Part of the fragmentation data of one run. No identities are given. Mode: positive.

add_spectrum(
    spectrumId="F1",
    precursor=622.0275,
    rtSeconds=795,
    ms2=[
    (622.0308, 999),
    (619.3572, 690),
    (620.3497, 255),
    (620.3915, 160),
    (620.4962, 141),
    (244.1648, 132),
    (333.9491, 115),
    (261.1795, 112),
    (573.3530, 104),
    (619.4854, 99),
    (393.9678, 80),
    (489.7704, 80),
    (202.0708, 74),
    (167.9414, 71),
    (233.1761, 71),
    (281.9055, 71),
    (540.0100, 71),
    (291.9386, 69),
    (143.0835, 67),
    (287.9495, 65),
    (168.0737, 58),
    (364.2657, 56)
]
)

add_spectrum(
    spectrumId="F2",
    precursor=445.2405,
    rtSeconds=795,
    ms2=[
    (445.2382, 999),
    (443.3430, 281),
    (443.2988, 270),
    (383.1388, 94),
    (440.2235, 75),
    (191.1071, 70),
    (353.2394, 64),
    (295.1563, 59),
    (401.2451, 56),
    (277.8311, 51),
    (162.0405, 48),
    (419.9721, 48),
    (178.1000, 46),
    (340.2799, 43),
    (399.1939, 43),
    (442.3696, 43),
    (202.0156, 37),
    (319.1447, 35)
]
)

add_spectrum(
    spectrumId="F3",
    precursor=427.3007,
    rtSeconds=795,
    ms2=[
    (427.3040, 999),
    (425.2935, 136),
    (149.0760, 80),
    (281.9007, 69),
    (425.2370, 65),
    (338.8941, 56),
    (117.9607, 54),
    (229.1654, 54),
    (352.8342, 54),
    (98.0966, 52),
    (311.1839, 50),
    (303.2393, 43),
    (176.0856, 41),
    (190.9014, 41),
    (203.1322, 39),
    (184.8845, 35),
    (425.1056, 35),
    (190.9806, 24)
]
)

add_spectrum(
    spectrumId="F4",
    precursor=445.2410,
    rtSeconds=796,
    ms2=[
    (445.2373, 999),
    (443.3296, 885),
    (443.3022, 476),
    (399.2403, 205),
    (339.2971, 114),
    (177.0898, 110),
    (441.9900, 94),
    (220.9713, 90),
    (426.3555, 90),
    (238.8876, 87),
    (331.1736, 87),
    (169.0137, 83),
    (193.0466, 83),
    (438.7741, 75),
    (296.1906, 71),
    (400.9242, 55),
    (400.2381, 47),
    (440.8475, 47)
]
)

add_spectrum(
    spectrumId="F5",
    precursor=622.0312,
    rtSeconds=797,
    ms2=[
    (622.0294, 999),
    (619.3658, 864),
    (620.3707, 261),
    (573.3580, 124),
    (258.1629, 117),
    (413.9674, 84),
    (243.9437, 77),
    (540.0099, 77),
    (252.9280, 71),
    (291.9548, 69),
    (339.2909, 68),
    (210.9204, 66),
    (266.1575, 66),
    (477.9699, 66),
    (81.0736, 64),
    (619.0394, 64),
    (465.5182, 60),
    (204.1512, 58),
    (282.1191, 58),
    (160.0280, 51),
    (533.4540, 51),
    (564.2469, 51)
]
)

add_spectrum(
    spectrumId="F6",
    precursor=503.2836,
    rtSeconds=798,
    ms2=[
    (503.2780, 999),
    (457.2742, 164),
    (501.3388, 126),
    (400.2451, 106),
    (240.0704, 82),
    (265.1556, 82),
    (315.2126, 82),
    (280.1328, 79),
    (500.4898, 74),
    (253.0973, 71),
    (486.3133, 68),
    (338.1718, 65),
    (485.2881, 65),
    (412.2689, 63),
    (170.0145, 60),
    (211.0135, 57),
    (458.2257, 55),
    (101.0728, 52),
    (151.0954, 52),
    (377.7934, 52),
    (401.2506, 49),
    (414.8437, 49)
]
)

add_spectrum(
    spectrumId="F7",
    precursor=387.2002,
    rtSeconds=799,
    ms2=[
    (387.1989, 999),
    (385.2535, 274),
    (341.1942, 116),
    (385.1976, 108),
    (230.1164, 84),
    (366.7612, 60),
    (359.0682, 51),
    (163.1449, 48),
    (382.8217, 43),
    (283.1483, 41),
    (284.0388, 41),
    (339.3519, 39),
    (385.1006, 29)
]
)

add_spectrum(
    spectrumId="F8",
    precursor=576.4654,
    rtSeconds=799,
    ms2=[
    (576.4643, 999),
    (573.3638, 171),
    (426.7550, 77),
    (555.5298, 75),
    (574.3646, 68),
    (573.5411, 66),
    (334.2327, 58),
    (242.9834, 53),
    (555.5621, 49),
    (204.0190, 42),
    (535.3224, 41),
    (574.1822, 38),
    (391.1783, 35),
    (527.3458, 35),
    (556.3181, 33),
    (79.0542, 31),
    (233.1755, 31),
    (266.2378, 31),
    (189.0034, 28),
    (298.8232, 28),
    (267.2866, 27),
    (353.0994, 27)
]
)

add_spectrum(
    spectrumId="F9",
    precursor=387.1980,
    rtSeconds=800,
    ms2=[
    (387.1974, 999),
    (385.2543, 270),
    (385.2936, 117),
    (77.0064, 49),
    (341.1740, 42),
    (295.1915, 40),
    (277.2187, 39),
    (341.2023, 39),
    (80.9472, 37),
    (133.9762, 33),
    (385.2038, 30),
    (372.2747, 21),
    (322.9651, 19),
    (368.2592, 18)
]
)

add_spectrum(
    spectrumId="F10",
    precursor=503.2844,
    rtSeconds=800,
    ms2=[
    (503.2885, 999),
    (478.8183, 75),
    (501.3506, 74),
    (457.2711, 54),
    (331.2151, 52),
    (478.4882, 49),
    (123.1159, 45),
    (483.3646, 45),
    (416.0689, 42),
    (453.9857, 42),
    (373.1903, 40),
    (361.1648, 38),
    (430.8067, 38),
    (432.9744, 38),
    (487.2998, 38),
    (223.1810, 37),
    (455.2538, 37),
    (176.9896, 35),
    (233.1082, 35),
    (337.1716, 35),
    (458.2791, 35),
    (501.3193, 35)
]
)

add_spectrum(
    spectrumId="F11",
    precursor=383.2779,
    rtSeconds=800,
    ms2=[
    (383.2755, 999),
    (95.0900, 124),
    (203.1325, 113),
    (317.1028, 113),
    (160.1253, 109),
    (177.0210, 98),
    (303.3097, 98),
    (336.8338, 98),
    (359.1887, 98),
    (125.1318, 94),
    (301.1589, 94),
    (337.2140, 86),
    (338.3382, 86),
    (358.2934, 86),
    (365.2902, 86),
    (261.1745, 83),
    (301.0343, 83),
    (226.8989, 79),
    (293.1421, 75),
    (98.9922, 68),
    (301.0649, 64),
    (296.0566, 60)
]
)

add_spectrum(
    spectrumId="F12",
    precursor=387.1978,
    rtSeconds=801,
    ms2=[
    (387.1939, 999),
    (385.2551, 420),
    (385.2956, 185),
    (169.0868, 92),
    (160.9724, 85),
    (231.1036, 79),
    (341.2051, 79),
    (188.9126, 71),
    (385.1748, 66),
    (339.2540, 63),
    (129.0470, 61),
    (342.1033, 61),
    (149.0261, 58),
    (193.0076, 58),
    (175.0211, 53),
    (369.2086, 53),
    (231.9973, 48),
    (223.0203, 45),
    (339.2018, 45),
    (384.2767, 45),
    (180.8790, 37),
    (368.1922, 37)
]
)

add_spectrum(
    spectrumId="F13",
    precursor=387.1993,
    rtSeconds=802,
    ms2=[
    (387.1982, 999),
    (385.2550, 501),
    (341.1965, 135),
    (207.1626, 71),
    (300.0486, 56),
    (234.1314, 54),
    (159.1176, 49),
    (325.1915, 47),
    (342.0056, 47),
    (355.8311, 47),
    (356.8074, 42),
    (273.1989, 39)
]
)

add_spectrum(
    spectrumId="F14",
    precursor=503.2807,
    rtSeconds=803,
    ms2=[
    (503.2824, 999),
    (457.2774, 158),
    (501.3447, 116),
    (411.2714, 100),
    (227.1641, 90),
    (461.2229, 90),
    (263.2198, 87),
    (368.9909, 87),
    (134.9703, 84),
    (337.1220, 81),
    (437.8977, 81),
    (281.2645, 74),
    (399.2375, 74),
    (438.9520, 74),
    (443.8289, 74),
    (457.2296, 74),
    (271.2271, 71),
    (496.9972, 71),
    (501.2921, 71),
    (80.9420, 68),
    (254.2576, 64),
    (101.0580, 61)
]
)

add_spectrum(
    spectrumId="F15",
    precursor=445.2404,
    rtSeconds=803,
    ms2=[
    (445.2406, 999),
    (443.3126, 145),
    (165.0846, 100),
    (443.3501, 91),
    (442.3771, 71),
    (125.0229, 65),
    (203.1160, 60),
    (187.0325, 58),
    (192.0518, 56),
    (399.2235, 56),
    (242.8433, 51),
    (298.2051, 51),
    (291.1999, 49),
    (401.1809, 49),
    (404.9767, 49),
    (429.3616, 49),
    (170.0571, 47),
    (403.0565, 47),
    (411.1651, 47),
    (205.1293, 45),
    (371.2407, 45),
    (225.1148, 42)
]
)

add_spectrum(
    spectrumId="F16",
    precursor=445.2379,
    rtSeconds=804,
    ms2=[
    (445.2416, 999),
    (443.3405, 360),
    (399.2280, 132),
    (443.3045, 125),
    (442.2545, 83),
    (133.9727, 77),
    (437.9401, 72),
    (129.1036, 57),
    (270.2780, 50),
    (353.0557, 46),
    (401.2447, 46),
    (443.2259, 44),
    (238.8829, 37),
    (216.9295, 35),
    (384.0179, 35)
]
)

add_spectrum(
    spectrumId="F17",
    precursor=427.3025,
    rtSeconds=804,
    ms2=[
    (427.3040, 999),
    (409.3524, 165),
    (425.1518, 135),
    (101.0722, 123),
    (96.0431, 109),
    (303.2362, 97),
    (191.1064, 94),
    (346.8427, 94),
    (82.9468, 90),
    (165.0881, 90),
    (95.0729, 86),
    (381.1604, 86),
    (109.0978, 82),
    (425.2125, 82),
    (177.0908, 79),
    (339.1833, 75),
    (306.1737, 64),
    (425.4074, 60),
    (388.0727, 52),
    (401.3394, 52),
    (191.0142, 49),
    (280.9621, 45)
]
)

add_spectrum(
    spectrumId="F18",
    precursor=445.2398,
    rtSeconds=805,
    ms2=[
    (445.2401, 999),
    (443.3319, 165),
    (399.2278, 154),
    (285.2655, 94),
    (443.2697, 91),
    (108.0393, 77),
    (149.0601, 72),
    (399.1566, 72),
    (411.7543, 72),
    (283.1538, 69),
    (403.0383, 63),
    (427.3602, 63),
    (361.8160, 61),
    (408.2286, 61),
    (180.9719, 55),
    (235.1625, 50),
    (382.9548, 50),
    (443.0521, 39),
    (363.3832, 33)
]
)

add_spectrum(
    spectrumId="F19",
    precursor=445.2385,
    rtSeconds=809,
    ms2=[
    (445.2413, 999),
    (443.3315, 218),
    (399.2435, 209),
    (443.2934, 206),
    (442.3180, 121),
    (113.0846, 86),
    (338.3463, 63),
    (87.0460, 56),
    (275.1313, 56),
    (297.1926, 44),
    (404.9674, 44),
    (441.0367, 37)
]
)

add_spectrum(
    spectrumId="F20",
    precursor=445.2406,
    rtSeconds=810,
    ms2=[
    (445.2378, 999),
    (443.3376, 356),
    (399.2358, 149),
    (443.3117, 140),
    (364.9608, 106),
    (387.2605, 80),
    (383.1230, 69),
    (140.0712, 67),
    (344.1709, 63),
    (188.0330, 56),
    (225.0423, 54),
    (341.1999, 54),
    (400.2422, 54),
    (426.3624, 52),
    (165.0911, 50),
    (211.0968, 50),
    (221.1353, 43),
    (395.9777, 43),
    (115.9648, 41),
    (295.1894, 41),
    (421.9709, 35),
    (443.3785, 30)
]
)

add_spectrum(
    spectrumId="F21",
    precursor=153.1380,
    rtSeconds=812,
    ms2=[
    (153.1400, 999),
    (135.9311, 66),
    (112.1134, 63)
]
)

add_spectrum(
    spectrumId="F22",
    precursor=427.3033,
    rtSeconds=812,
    ms2=[
    (427.3026, 999),
    (425.2880, 170),
    (201.1254, 88),
    (85.0979, 85),
    (229.7963, 69),
    (151.0756, 64),
    (424.4090, 64),
    (339.3452, 58),
    (425.4429, 58),
    (79.0554, 56),
    (161.0986, 53),
    (425.2063, 53),
    (179.0418, 50),
    (410.2206, 50),
    (424.2790, 45),
    (424.4718, 45),
    (403.1319, 42),
    (315.1027, 37),
    (408.3774, 29)
]
)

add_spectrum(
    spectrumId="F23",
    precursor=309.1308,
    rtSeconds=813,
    ms2=[
    (309.1263, 999),
    (268.2957, 273),
    (97.1074, 163),
    (83.0834, 126),
    (223.2022, 98),
    (307.1510, 98),
    (247.0395, 94),
    (107.0863, 90),
    (193.0928, 90),
    (202.0783, 73),
    (270.2841, 73),
    (306.9405, 57)
]
)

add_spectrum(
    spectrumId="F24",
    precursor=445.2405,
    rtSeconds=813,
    ms2=[
    (445.2401, 999),
    (443.3277, 319),
    (280.9920, 86),
    (271.1528, 66),
    (399.2591, 64),
    (273.1504, 62),
    (403.1752, 62),
    (293.1680, 60),
    (425.2631, 60),
    (140.0320, 53),
    (197.1136, 49),
    (441.9958, 49),
    (443.4955, 47),
    (438.7601, 39),
    (443.6934, 39),
    (203.0150, 36),
    (322.1729, 36),
    (443.2312, 34)
]
)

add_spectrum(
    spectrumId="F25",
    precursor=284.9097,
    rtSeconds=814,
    ms2=[
    (261.8954, 999),
    (242.2771, 447),
    (279.9084, 428),
    (283.1536, 391),
    (283.2837, 226),
    (233.8941, 203),
    (238.8796, 161),
    (191.0468, 129),
    (236.1021, 120),
    (125.1291, 115),
    (251.9188, 110),
    (216.9232, 106),
    (256.8835, 106),
    (219.0020, 101),
    (230.8454, 101),
    (240.8615, 101),
    (243.2883, 101),
    (118.9568, 97),
    (280.9075, 97),
    (281.9014, 97),
    (222.8656, 92),
    (228.8842, 87)
]
)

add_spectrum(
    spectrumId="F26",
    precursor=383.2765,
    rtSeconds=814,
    ms2=[
    (383.2779, 999),
    (356.1646, 193),
    (154.0865, 153),
    (204.0802, 145),
    (190.9044, 123),
    (147.8296, 118),
    (300.0981, 118),
    (89.0611, 110),
    (200.2404, 110),
    (299.1455, 96),
    (336.3229, 96),
    (347.2570, 96),
    (321.1440, 88),
    (203.1343, 83),
    (268.2619, 79),
    (341.1843, 79),
    (304.3038, 70),
    (304.9760, 70)
]
)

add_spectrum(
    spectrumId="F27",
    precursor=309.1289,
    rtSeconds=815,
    ms2=[
    (309.1333, 999),
    (307.1403, 75),
    (269.3029, 72),
    (307.1946, 69),
    (86.0599, 66),
    (97.1006, 66),
    (175.0346, 63),
    (248.1423, 63),
    (209.0785, 60),
    (244.1223, 60),
    (307.1141, 57)
]
)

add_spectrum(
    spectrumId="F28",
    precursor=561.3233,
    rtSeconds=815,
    ms2=[
    (559.3774, 999),
    (561.3228, 868),
    (559.5175, 372),
    (282.2816, 298),
    (283.2840, 106),
    (357.1771, 96),
    (311.3206, 85),
    (556.6019, 73),
    (240.2460, 69),
    (515.3149, 67),
    (310.3130, 60),
    (304.3389, 58),
    (182.1088, 56),
    (552.9326, 56),
    (361.0265, 54),
    (416.2220, 54),
    (482.3643, 52),
    (171.1560, 50),
    (470.3281, 50),
    (111.1144, 48),
    (189.0934, 48),
    (393.0602, 48)
]
)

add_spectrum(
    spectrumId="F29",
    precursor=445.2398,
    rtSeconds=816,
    ms2=[
    (445.2401, 999),
    (443.2983, 242),
    (443.3297, 205),
    (399.2438, 101),
    (187.0411, 99),
    (323.2767, 94),
    (167.0234, 74),
    (208.9727, 74),
    (341.2120, 62),
    (400.7253, 62),
    (442.4065, 62),
    (313.2440, 57),
    (385.1157, 54),
    (84.0888, 52),
    (95.0853, 49),
    (135.1143, 49),
    (189.0597, 49),
    (209.0717, 49),
    (381.2726, 49),
    (189.0024, 37),
    (442.2808, 37),
    (230.0511, 30)
]
)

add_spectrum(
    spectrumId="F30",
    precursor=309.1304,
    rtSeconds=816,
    ms2=[
    (309.1302, 999),
    (270.2793, 96),
    (242.1710, 89),
    (307.1228, 86),
    (307.2890, 79),
    (256.1145, 73),
    (270.3044, 69),
    (288.2889, 69),
    (307.0908, 66),
    (251.2009, 59),
    (265.0869, 56),
    (271.0284, 56),
    (125.1293, 43)
]
)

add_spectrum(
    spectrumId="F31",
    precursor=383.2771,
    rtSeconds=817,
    ms2=[
    (383.2780, 999),
    (338.3459, 112),
    (341.1986, 96),
    (174.0731, 84),
    (121.0893, 81),
    (257.0918, 81),
    (105.0357, 71),
    (381.3167, 71),
    (334.8109, 65),
    (381.1794, 56),
    (381.2200, 56),
    (117.9784, 53),
    (345.1905, 53),
    (201.1472, 50),
    (365.2881, 50),
    (337.2260, 43),
    (322.0421, 40)
]
)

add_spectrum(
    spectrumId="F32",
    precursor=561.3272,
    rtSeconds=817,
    ms2=[
    (559.3790, 999),
    (561.3228, 611),
    (559.5244, 235),
    (310.3105, 175),
    (281.2916, 144),
    (282.2831, 93),
    (327.3324, 92),
    (484.4372, 70),
    (515.3182, 63),
    (135.1233, 58),
    (117.0918, 51),
    (450.7932, 48),
    (299.3128, 39),
    (558.4377, 38),
    (152.9023, 36),
    (437.9021, 36),
    (516.3510, 36),
    (229.1443, 35),
    (309.0228, 34),
    (415.2276, 34),
    (465.3321, 34),
    (341.3488, 32)
]
)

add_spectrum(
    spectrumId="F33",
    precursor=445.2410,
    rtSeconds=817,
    ms2=[
    (445.2405, 999),
    (443.3019, 363),
    (443.3344, 204),
    (442.3693, 131),
    (107.9692, 92),
    (331.2026, 78),
    (268.2680, 73),
    (443.2683, 60),
    (116.0734, 58),
    (341.1856, 55),
    (101.0689, 52),
    (399.2430, 47),
    (220.1007, 44),
    (296.1298, 42),
    (438.8699, 42),
    (443.6926, 29)
]
)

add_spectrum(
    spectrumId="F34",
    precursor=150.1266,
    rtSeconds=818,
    ms2=[
    (150.1269, 999),
    (110.0722, 105),
    (124.9682, 49)
]
)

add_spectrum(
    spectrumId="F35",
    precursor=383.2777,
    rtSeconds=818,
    ms2=[
    (383.2770, 999),
    (338.3427, 148),
    (357.9549, 145),
    (156.1369, 116),
    (276.9174, 105),
    (367.2838, 90),
    (125.0182, 87),
    (181.1467, 87),
    (97.1002, 83),
    (111.1187, 83),
    (165.0720, 76),
    (296.1933, 69),
    (339.3586, 65),
    (279.1537, 43),
    (305.1738, 43)
]
)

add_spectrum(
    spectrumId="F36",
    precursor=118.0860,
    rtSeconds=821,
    ms2=[
    (118.0864, 999),
    (76.9336, 124)
]
)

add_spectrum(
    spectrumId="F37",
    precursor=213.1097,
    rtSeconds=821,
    ms2=[
    (213.1110, 999),
    (130.0851, 347),
    (131.0892, 141),
    (123.1164, 137),
    (197.0970, 137),
    (97.0993, 81),
    (197.0757, 51)
]
)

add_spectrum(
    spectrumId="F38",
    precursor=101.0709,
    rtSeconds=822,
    ms2=[
    (101.0711, 999),
    (98.0074, 204)
]
)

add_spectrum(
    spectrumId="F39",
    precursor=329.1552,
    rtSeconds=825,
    ms2=[
    (329.1543, 999),
    (263.8867, 129),
    (118.9700, 118),
    (281.9011, 115),
    (327.2151, 115),
    (327.3542, 89),
    (239.8720, 72),
    (271.1269, 69),
    (280.9055, 69),
    (166.9984, 63),
    (104.9654, 60),
    (216.8881, 55),
    (305.1804, 55),
    (283.1501, 40)
]
)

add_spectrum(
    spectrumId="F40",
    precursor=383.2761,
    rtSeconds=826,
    ms2=[
    (383.2715, 999),
    (338.2581, 151),
    (203.1822, 120),
    (381.2586, 106),
    (283.1499, 95),
    (341.1915, 91),
    (195.1162, 88),
    (183.0515, 84),
    (160.0260, 77),
    (133.9225, 67),
    (80.9437, 63),
    (338.3499, 63),
    (316.9851, 60),
    (340.3606, 60),
    (379.8174, 53),
    (316.9579, 49)
]
)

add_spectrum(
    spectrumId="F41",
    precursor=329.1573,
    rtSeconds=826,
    ms2=[
    (329.1586, 999),
    (90.9761, 94),
    (263.8939, 89),
    (234.8961, 84),
    (235.9048, 77),
    (235.8829, 73),
    (327.2141, 66),
    (240.8725, 63),
    (245.8808, 59),
    (135.0820, 54),
    (283.9006, 54),
    (286.8947, 52),
    (327.1049, 52),
    (248.8743, 49),
    (261.8870, 47),
    (262.8980, 47),
    (265.8809, 45),
    (303.9715, 45),
    (310.3098, 45),
    (327.2420, 45),
    (306.0639, 42),
    (307.1988, 42)
]
)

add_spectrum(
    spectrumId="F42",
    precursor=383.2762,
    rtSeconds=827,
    ms2=[
    (383.2786, 999),
    (338.3414, 95),
    (113.0907, 72),
    (181.0940, 70),
    (341.1880, 70),
    (87.0446, 67),
    (339.3383, 65),
    (189.0188, 59),
    (191.0269, 59),
    (114.0876, 57),
    (365.2108, 52),
    (279.1247, 49),
    (380.9528, 49),
    (381.2308, 41),
    (363.2806, 36)
]
)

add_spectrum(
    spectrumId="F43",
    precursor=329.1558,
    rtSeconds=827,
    ms2=[
    (329.1540, 999),
    (263.8846, 121),
    (253.9104, 115),
    (281.9006, 99),
    (218.1017, 82),
    (295.2340, 80),
    (307.1657, 80),
    (162.9662, 71),
    (284.1490, 66),
    (306.9664, 66),
    (248.8958, 63),
    (300.1760, 63),
    (232.8798, 60),
    (286.9092, 60),
    (217.8838, 58),
    (211.1479, 55),
    (230.8573, 55),
    (260.9496, 55),
    (265.8803, 55),
    (282.9052, 55),
    (222.8824, 52),
    (238.0982, 49)
]
)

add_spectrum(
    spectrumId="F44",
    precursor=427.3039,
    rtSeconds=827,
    ms2=[
    (427.3020, 999),
    (425.4610, 268),
    (424.4585, 153),
    (80.9532, 109),
    (425.2195, 101),
    (425.3282, 78),
    (234.2314, 66),
    (295.0934, 66),
    (383.1240, 66),
    (424.8883, 63),
    (202.1917, 60),
    (407.4076, 58),
    (133.0854, 55),
    (342.2145, 55),
    (425.2804, 49),
    (200.1881, 46),
    (177.0904, 37)
]
)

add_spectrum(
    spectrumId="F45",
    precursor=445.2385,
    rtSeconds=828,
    ms2=[
    (445.2404, 999),
    (443.3300, 225),
    (371.0802, 70),
    (443.2826, 69),
    (442.0395, 58),
    (354.2914, 53),
    (258.0136, 45),
    (349.2396, 43),
    (277.1223, 41),
    (439.1029, 41),
    (295.1859, 38),
    (443.2239, 36),
    (159.0052, 33),
    (165.0870, 33),
    (299.1479, 31),
    (357.1909, 29),
    (400.2376, 29),
    (396.8547, 28),
    (439.9825, 21)
]
)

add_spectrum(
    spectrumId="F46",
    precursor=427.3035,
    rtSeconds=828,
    ms2=[
    (427.3049, 999),
    (424.4556, 137),
    (425.2946, 94),
    (358.0350, 81),
    (275.2109, 65),
    (133.0491, 59),
    (372.1028, 54),
    (172.0351, 50),
    (279.1536, 48),
    (98.9139, 41),
    (285.1656, 41),
    (425.3640, 41),
    (381.2674, 39),
    (412.3070, 39),
    (425.2157, 37),
    (407.2620, 35),
    (259.0927, 33),
    (253.0474, 30),
    (380.2323, 26),
    (425.4516, 26)
]
)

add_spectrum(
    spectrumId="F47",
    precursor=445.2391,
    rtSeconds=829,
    ms2=[
    (445.2407, 999),
    (399.2323, 202),
    (443.3307, 202),
    (264.9039, 70),
    (443.2537, 60),
    (107.0890, 53),
    (250.8963, 53),
    (442.3167, 47),
    (429.1009, 45),
    (194.1538, 34),
    (283.1453, 34),
    (306.8912, 32),
    (354.2350, 32),
    (443.4030, 26),
    (366.0452, 23)
]
)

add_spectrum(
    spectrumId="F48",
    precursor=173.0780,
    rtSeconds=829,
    ms2=[
    (173.0775, 999),
    (128.1053, 111),
    (133.9272, 53)
]
)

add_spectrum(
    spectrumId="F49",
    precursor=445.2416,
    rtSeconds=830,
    ms2=[
    (445.2411, 999),
    (443.3370, 279),
    (443.3000, 226),
    (442.3967, 84),
    (335.1559, 63),
    (399.2281, 63),
    (83.0861, 52),
    (177.0903, 52),
    (429.2343, 50),
    (191.1132, 44),
    (443.2646, 44),
    (282.2521, 42),
    (442.3199, 42),
    (133.9764, 40),
    (282.1341, 36),
    (443.3839, 36),
    (426.9731, 31),
    (428.3588, 25)
]
)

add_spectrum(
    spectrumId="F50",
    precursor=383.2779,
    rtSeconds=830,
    ms2=[
    (383.2758, 999),
    (381.2030, 166),
    (117.0531, 113),
    (381.1479, 80),
    (338.1251, 73),
    (339.3475, 60),
    (340.1478, 60),
    (80.9369, 50)
]
)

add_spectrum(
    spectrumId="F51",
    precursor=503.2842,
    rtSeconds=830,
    ms2=[
    (503.2812, 999),
    (501.3388, 124),
    (483.2644, 49),
    (231.0453, 47),
    (486.0375, 46),
    (458.2673, 44),
    (216.9247, 43),
    (421.0896, 38),
    (500.3221, 38),
    (437.9715, 37),
    (271.1188, 32),
    (438.9813, 32),
    (245.8923, 31),
    (458.2421, 31),
    (500.2578, 31),
    (401.2767, 28),
    (337.2122, 26),
    (500.4507, 26),
    (489.9303, 25),
    (500.3714, 25)
]
)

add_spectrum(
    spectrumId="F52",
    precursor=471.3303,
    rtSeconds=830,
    ms2=[
    (471.3269, 999),
    (469.3448, 141),
    (468.3238, 85),
    (183.0512, 59),
    (255.0779, 59),
    (108.0643, 57),
    (404.8336, 50),
    (219.1733, 44),
    (425.1707, 44),
    (107.9668, 43),
    (213.0362, 43),
    (326.2642, 43),
    (373.7468, 43),
    (425.2126, 43),
    (468.9966, 43),
    (469.2738, 43),
    (240.2307, 41),
    (185.0455, 39),
    (400.2755, 37),
    (469.4368, 37),
    (441.8216, 35),
    (296.2320, 33)
]
)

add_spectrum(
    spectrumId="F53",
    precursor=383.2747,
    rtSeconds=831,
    ms2=[
    (383.2777, 999),
    (338.1167, 98),
    (344.2294, 95),
    (361.7954, 89),
    (363.1554, 86),
    (164.1134, 74),
    (381.2161, 74),
    (204.1272, 71),
    (203.1297, 59),
    (83.0791, 56),
    (337.0008, 56),
    (361.0353, 53),
    (101.0674, 47),
    (323.1513, 47),
    (99.1132, 44),
    (338.3279, 35),
    (339.1747, 35),
    (380.9984, 35)
]
)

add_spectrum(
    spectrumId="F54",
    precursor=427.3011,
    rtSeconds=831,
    ms2=[
    (427.3043, 999),
    (425.2696, 71),
    (280.9955, 67),
    (425.2077, 67),
    (394.8113, 63),
    (425.3035, 56),
    (425.3601, 56),
    (101.0702, 45),
    (354.3002, 45),
    (117.0900, 43),
    (223.0033, 41),
    (226.9064, 35),
    (261.1712, 35),
    (324.2873, 35),
    (423.7687, 26)
]
)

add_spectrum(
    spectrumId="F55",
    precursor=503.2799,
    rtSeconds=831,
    ms2=[
    (503.2785, 999),
    (501.3183, 204),
    (501.3809, 164),
    (457.2788, 121),
    (157.0202, 92),
    (309.0709, 86),
    (227.0936, 81),
    (179.1039, 78),
    (458.2775, 66),
    (501.4749, 63),
    (209.0983, 55),
    (243.1553, 55),
    (289.0685, 52),
    (373.2373, 52),
    (501.1920, 49),
    (277.1621, 46),
    (399.2411, 46),
    (501.7089, 37)
]
)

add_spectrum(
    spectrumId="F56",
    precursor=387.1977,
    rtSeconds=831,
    ms2=[
    (387.1993, 999),
    (385.2557, 516),
    (304.0434, 66),
    (341.1906, 57),
    (115.0673, 52),
    (343.1288, 46),
    (221.1360, 38),
    (341.1651, 38),
    (203.0973, 36),
    (347.1260, 35),
    (301.1386, 31),
    (385.3761, 28),
    (344.9853, 25),
    (365.1114, 25),
    (345.8003, 17)
]
)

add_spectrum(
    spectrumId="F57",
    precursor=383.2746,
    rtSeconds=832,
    ms2=[
    (383.2758, 999),
    (381.2595, 95),
    (109.0618, 75),
    (157.0153, 67),
    (267.0982, 57),
    (338.2036, 54),
    (381.1321, 54),
    (335.0795, 49),
    (345.1941, 49),
    (365.2083, 49),
    (238.1166, 46),
    (381.1891, 46),
    (234.9679, 39),
    (341.1855, 36)
]
)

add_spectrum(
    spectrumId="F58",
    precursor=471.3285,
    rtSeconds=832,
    ms2=[
    (471.3286, 999),
    (445.3188, 90),
    (460.3178, 88),
    (123.1191, 71),
    (395.2867, 69),
    (217.1569, 66),
    (102.0748, 62),
    (468.3574, 62),
    (181.0258, 59),
    (195.0645, 59),
    (217.0479, 59),
    (341.1695, 57),
    (262.2292, 54),
    (468.4682, 54),
    (469.3124, 54),
    (94.0775, 52),
    (97.1025, 52),
    (327.3321, 52),
    (243.0367, 50),
    (229.0193, 47),
    (262.9562, 47),
    (469.2505, 45)
]
)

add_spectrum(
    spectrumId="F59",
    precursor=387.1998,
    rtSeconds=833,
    ms2=[
    (387.1946, 999),
    (385.2551, 343),
    (341.1906, 141),
    (385.1487, 81),
    (189.9946, 69),
    (149.1358, 62),
    (323.2558, 57),
    (339.3561, 52),
    (195.0987, 50),
    (265.1392, 50),
    (326.2847, 33),
    (257.9753, 31),
    (384.1476, 29),
    (347.0126, 26)
]
)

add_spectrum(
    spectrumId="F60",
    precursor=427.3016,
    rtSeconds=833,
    ms2=[
    (427.3033, 999),
    (425.2224, 192),
    (90.9781, 140),
    (425.2792, 76),
    (125.0956, 50),
    (153.0463, 50),
    (301.2101, 48),
    (112.9702, 47),
    (199.0667, 47),
    (425.1137, 45),
    (175.0227, 43),
    (205.0816, 43),
    (195.1307, 41),
    (379.2543, 39),
    (288.8354, 35),
    (313.0419, 35),
    (153.0253, 33),
    (411.1226, 30),
    (189.0877, 28),
    (387.2485, 28),
    (289.1775, 24),
    (367.2047, 22)
]
)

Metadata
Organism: Mus musculus
MS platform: maXis
Study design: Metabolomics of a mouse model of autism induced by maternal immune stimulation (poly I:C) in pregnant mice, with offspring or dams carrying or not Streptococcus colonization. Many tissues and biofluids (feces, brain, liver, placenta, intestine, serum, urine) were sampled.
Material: feces
Title: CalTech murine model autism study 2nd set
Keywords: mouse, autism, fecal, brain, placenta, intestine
